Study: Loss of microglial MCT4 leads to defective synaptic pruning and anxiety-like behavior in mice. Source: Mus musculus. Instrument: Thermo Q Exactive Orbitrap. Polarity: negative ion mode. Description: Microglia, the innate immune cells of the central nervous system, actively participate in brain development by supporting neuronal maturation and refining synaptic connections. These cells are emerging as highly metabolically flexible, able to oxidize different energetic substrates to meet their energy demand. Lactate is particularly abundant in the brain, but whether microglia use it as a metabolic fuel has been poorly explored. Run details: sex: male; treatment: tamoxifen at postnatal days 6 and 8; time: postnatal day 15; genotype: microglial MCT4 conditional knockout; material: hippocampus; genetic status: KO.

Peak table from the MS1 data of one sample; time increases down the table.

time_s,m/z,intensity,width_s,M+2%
41,168.989,1.2e4,3,-
41,99.044,1.1e4,4,-
41,255.232,1.0e4,4,-
41,246.004,8.5e3,4,-
42,73.028,8.6e4,3,-
42,251.040,7.8e4,1,-
42,208.985,7.4e4,3,-
42,131.070,7.1e4,2,-
42,337.088,6.9e4,2,-
42,314.028,6.8e4,2,-
42,279.038,6.4e4,1,-
42,341.039,6.3e4,1,-
42,332.039,5.7e4,2,-
42,319.078,5.4e4,2,-
42,223.045,4.9e4,2,-
42,113.990,4.4e4,2,-
42,177.039,4.2e4,2,-
42,135.035,3.6e4,1,-
42,130.943,3.5e4,4,-
42,302.099,3.4e4,3,-
42,320.005,3.3e4,2,-
42,326.060,3.3e4,2,-
42,328.078,2.8e4,2,-
42,171.101,2.6e4,4,-
42,338.074,2.5e4,2,-
42,163.024,2.0e4,2,-
42,156.894,2.0e4,6,-
42,282.027,1.6e4,1,-
42,110.023,1.4e4,4,-
42,122.023,1.2e4,2,-
42,241.011,6.6e4,3,-
42,134.046,5.6e4,3,-
42,181.965,1.2e4,4,-
43,98.972,1.5e4,4,-
43,137.890,7.3e3,2,-
43,136.890,6.4e4,3,-
43,254.015,5.0e4,3,-
43,243.966,4.5e4,4,-
43,194.945,3.1e4,3,-
43,237.988,2.9e4,3,-
